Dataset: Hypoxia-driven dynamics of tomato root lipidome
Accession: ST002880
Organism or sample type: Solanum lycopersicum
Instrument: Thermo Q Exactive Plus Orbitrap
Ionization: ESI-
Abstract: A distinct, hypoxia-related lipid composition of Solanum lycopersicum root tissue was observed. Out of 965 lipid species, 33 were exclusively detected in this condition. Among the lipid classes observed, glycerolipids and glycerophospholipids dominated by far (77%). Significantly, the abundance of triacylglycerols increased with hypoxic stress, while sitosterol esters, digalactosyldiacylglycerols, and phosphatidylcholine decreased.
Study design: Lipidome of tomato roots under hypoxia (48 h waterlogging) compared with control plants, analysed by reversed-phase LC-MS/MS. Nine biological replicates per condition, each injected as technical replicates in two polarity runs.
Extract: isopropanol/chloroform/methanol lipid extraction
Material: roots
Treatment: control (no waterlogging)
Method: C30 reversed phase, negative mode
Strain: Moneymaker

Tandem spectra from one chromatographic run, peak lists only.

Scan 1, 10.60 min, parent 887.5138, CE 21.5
[{68.9942, 1506} {112.9842, 9999}]

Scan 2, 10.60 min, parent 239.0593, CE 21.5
[{71.2051, 2671} {174.5745, 523} {195.1385, 1836} {223.0280, 9999}]

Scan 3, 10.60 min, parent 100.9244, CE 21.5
[{99.9243, 3056} {100.9246, 2502} {100.9321, 9999} {101.0234, 162}]

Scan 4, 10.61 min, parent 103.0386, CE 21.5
[{57.0330, 9999} {59.0486, 1745} {100.9247, 1638} {103.0386, 1925}]

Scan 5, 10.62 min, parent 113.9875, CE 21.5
[{57.9879, 543} {68.9943, 9999} {69.9976, 7851} {70.9018, 3750} {97.9299, 1240} {113.9874, 1202}]

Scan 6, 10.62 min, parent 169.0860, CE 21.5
[{55.0129, 725} {62.0949, 781} {70.9406, 3051} {70.9448, 1284} {85.8905, 782} {125.0958, 9999} {169.0860, 3449}]

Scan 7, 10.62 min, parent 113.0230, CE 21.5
[{68.9942, 9999}]

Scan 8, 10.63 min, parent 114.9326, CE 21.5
[{68.9941, 2425} {70.9001, 2121} {70.9045, 1499} {97.9295, 877} {99.9244, 6948} {114.9327, 9999}]

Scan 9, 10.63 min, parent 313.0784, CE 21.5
[{60.8069, 724} {71.2110, 3503} {71.2145, 1372} {75.0072, 1423} {91.0205, 9999} {91.7612, 768} {110.3131, 724} {131.4995, 775}]

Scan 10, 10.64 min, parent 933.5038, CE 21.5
[{100.9321, 2351} {115.9193, 5571} {158.9744, 9999}]

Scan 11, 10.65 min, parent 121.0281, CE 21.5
[{59.3910, 362} {70.8333, 2322} {73.0104, 360} {73.8172, 391} {88.5857, 369} {121.0281, 9999}]

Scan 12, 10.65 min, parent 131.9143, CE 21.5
[{99.9244, 948} {100.9322, 469} {115.9193, 9999}]

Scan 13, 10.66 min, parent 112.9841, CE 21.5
[{68.9942, 9999} {112.9841, 1010}]

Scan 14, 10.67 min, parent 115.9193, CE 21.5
[{99.9243, 1066} {115.9193, 9999}]

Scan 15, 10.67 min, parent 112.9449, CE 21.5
[{68.9942, 9999}]

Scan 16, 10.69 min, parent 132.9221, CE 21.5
[{100.9320, 483} {115.9193, 9999} {116.9196, 492} {132.9221, 2112}]

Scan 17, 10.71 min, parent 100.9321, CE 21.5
[{56.9997, 110} {69.0508, 2700} {100.9321, 9999}]

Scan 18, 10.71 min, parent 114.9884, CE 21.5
[{68.9942, 4225} {76.0250, 496} {97.9296, 744} {99.0504, 459} {99.9243, 9999}]

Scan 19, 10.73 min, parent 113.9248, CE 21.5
[{68.9942, 9999} {69.9976, 8329} {97.9299, 1081} {113.9248, 9813}]

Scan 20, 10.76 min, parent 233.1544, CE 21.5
[{70.1347, 135} {71.2107, 612} {71.2147, 335} {72.3279, 152} {83.0488, 236} {85.7380, 156} {188.9420, 161} {233.1544, 9999}]

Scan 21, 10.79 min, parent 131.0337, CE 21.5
[{85.0643, 2333} {87.0438, 7421} {99.9242, 4016} {113.9248, 9999} {118.9305, 1565} {131.0337, 2012}]

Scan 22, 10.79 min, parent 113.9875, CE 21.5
[{68.9942, 9999} {69.9976, 8035} {70.9388, 1574} {70.9430, 1064} {97.9299, 1095} {113.9878, 2235}]

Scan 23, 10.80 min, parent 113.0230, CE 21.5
[{68.9942, 9999}]

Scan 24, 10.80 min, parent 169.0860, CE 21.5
[{51.8960, 627} {71.0483, 807} {125.0958, 9999} {169.0859, 3076}]

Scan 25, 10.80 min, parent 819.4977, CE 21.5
[{91.0585, 539} {107.9540, 156} {130.8483, 150} {158.1248, 194} {241.0108, 450} {241.2171, 182} {277.2170, 1509} {279.2325, 253} {377.2117, 326} {539.2629, 450} {595.4955, 230} {819.5029, 9999}]

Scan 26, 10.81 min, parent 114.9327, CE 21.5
[{67.0637, 432} {68.9942, 3481} {69.9970, 587} {97.9296, 846} {99.9243, 9169} {114.9326, 9999}]

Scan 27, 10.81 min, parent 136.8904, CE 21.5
[{93.0330, 1656} {93.0442, 571} {132.1510, 449} {136.8904, 9999}]

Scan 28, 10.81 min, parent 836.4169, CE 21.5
[{69.0562, 749} {141.9591, 907} {165.0511, 830} {277.2159, 1018} {279.2322, 1094} {538.1680, 1274} {539.5692, 859} {621.3057, 834} {755.4022, 746} {776.3714, 4082} {818.4069, 2549} {836.4180, 9999}]

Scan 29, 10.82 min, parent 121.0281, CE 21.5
[{70.7909, 1372} {70.7954, 831} {99.7809, 402} {117.8521, 361} {121.0281, 9999}]

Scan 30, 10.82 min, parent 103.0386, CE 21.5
[{57.0331, 9999} {58.0093, 1493} {103.0387, 5068}]

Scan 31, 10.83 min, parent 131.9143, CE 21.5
[{99.9242, 854} {100.9319, 634} {115.9194, 9999}]

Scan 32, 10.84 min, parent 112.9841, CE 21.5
[{68.9942, 9999} {112.9842, 1003}]

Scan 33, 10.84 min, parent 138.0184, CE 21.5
[{55.0645, 699} {58.8950, 536} {138.0185, 9999}]

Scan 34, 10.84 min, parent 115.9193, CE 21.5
[{99.9243, 1020} {115.9193, 9999}]

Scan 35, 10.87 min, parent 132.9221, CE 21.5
[{100.9323, 486} {115.9193, 9999} {132.9221, 2198}]

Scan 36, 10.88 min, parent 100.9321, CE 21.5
[{83.9293, 109} {85.9856, 92} {100.9321, 9999}]

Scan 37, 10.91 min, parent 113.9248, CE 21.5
[{68.9942, 7192} {69.9976, 7641} {97.9296, 1282} {113.9248, 9999}]

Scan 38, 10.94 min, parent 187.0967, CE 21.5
[{71.9135, 357} {83.9098, 321} {88.8639, 384} {104.0437, 379} {125.0957, 4763} {143.8976, 1229} {158.8918, 1424} {159.8922, 1165} {169.0857, 408} {187.0967, 9999}]

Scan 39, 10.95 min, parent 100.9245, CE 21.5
[{55.2186, 366} {57.2607, 347} {71.2094, 1531} {71.2135, 866} {77.3170, 375} {87.2780, 345} {100.9245, 9999}]

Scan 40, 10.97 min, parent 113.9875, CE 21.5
[{57.0529, 653} {68.9942, 9999} {69.9976, 8743} {70.9206, 3173} {72.8771, 656} {97.9297, 2031} {113.9872, 1953}]

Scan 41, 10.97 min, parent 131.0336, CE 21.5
[{85.0644, 4077} {87.0435, 6855} {99.9241, 5126} {113.9248, 9999} {131.0336, 3313}]

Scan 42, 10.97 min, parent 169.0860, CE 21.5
[{57.9523, 688} {70.9405, 3989} {125.0958, 9999} {169.0861, 3244}]

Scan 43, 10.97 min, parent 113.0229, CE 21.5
[{68.9942, 9999}]

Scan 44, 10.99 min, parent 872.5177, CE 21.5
[{100.9321, 1578} {115.9193, 4138} {158.9743, 9999}]

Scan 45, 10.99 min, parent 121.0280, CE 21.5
[{64.5453, 404} {70.7935, 2228} {96.6756, 499} {99.2907, 463} {106.8355, 413} {121.0281, 9999}]

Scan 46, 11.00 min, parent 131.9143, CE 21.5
[{99.9242, 864} {100.9319, 496} {115.9192, 9999}]

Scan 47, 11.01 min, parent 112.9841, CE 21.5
[{68.9942, 9999} {112.9841, 1091}]

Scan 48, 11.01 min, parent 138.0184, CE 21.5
[{54.4790, 641} {61.7508, 601} {71.2073, 1296} {71.2113, 2181} {76.6907, 685} {83.5081, 573} {92.8529, 645} {138.0183, 9999}]

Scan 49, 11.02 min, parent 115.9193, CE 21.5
[{99.9243, 1091} {115.9193, 9999}]

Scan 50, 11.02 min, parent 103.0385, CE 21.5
[{57.0330, 9999} {64.0444, 1404} {77.0635, 1496} {100.9244, 1976} {103.0386, 3906}]

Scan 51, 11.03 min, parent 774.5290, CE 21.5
[{70.0224, 951} {227.2012, 2397} {279.2328, 7753} {452.2783, 481} {714.5075, 9999}]

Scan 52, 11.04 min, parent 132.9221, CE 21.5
[{100.9320, 556} {115.9193, 9999} {116.9194, 532} {132.9220, 1998}]

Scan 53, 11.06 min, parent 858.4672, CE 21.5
[{100.9321, 1824} {115.9192, 6713} {144.9222, 9999} {397.3732, 428} {514.2128, 468}]

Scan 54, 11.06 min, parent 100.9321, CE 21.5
[{67.0428, 91} {69.0395, 88} {100.9321, 9999}]

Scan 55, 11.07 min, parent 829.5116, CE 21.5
[{62.9412, 184} {68.9940, 395} {112.9841, 1944} {113.9876, 214} {197.9701, 238} {286.9324, 219} {298.0094, 197} {305.7578, 232} {574.3379, 212} {829.5132, 9999}]

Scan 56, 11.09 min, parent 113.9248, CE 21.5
[{57.0386, 342} {68.9942, 5361} {69.9975, 4506} {93.9485, 283} {97.9297, 1299} {113.9248, 9999}]

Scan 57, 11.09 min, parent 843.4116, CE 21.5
[{66.9523, 311} {236.9246, 307} {437.8756, 324} {480.0224, 328} {725.7339, 381} {752.3726, 564} {807.3885, 793} {825.4036, 1509} {843.4107, 9999}]

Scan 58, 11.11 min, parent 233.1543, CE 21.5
[{53.0360, 157} {83.0485, 303} {95.9328, 179} {233.1543, 9999}]

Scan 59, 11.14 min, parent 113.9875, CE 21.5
[{59.0487, 512} {68.9942, 9999} {69.9975, 9076} {97.9298, 1833} {113.9878, 1403}]

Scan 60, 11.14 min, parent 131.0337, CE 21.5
[{70.9222, 1048} {85.0641, 1470} {87.0434, 4643} {90.0718, 1072} {99.9242, 4738} {113.9249, 9999} {131.0336, 1766}]
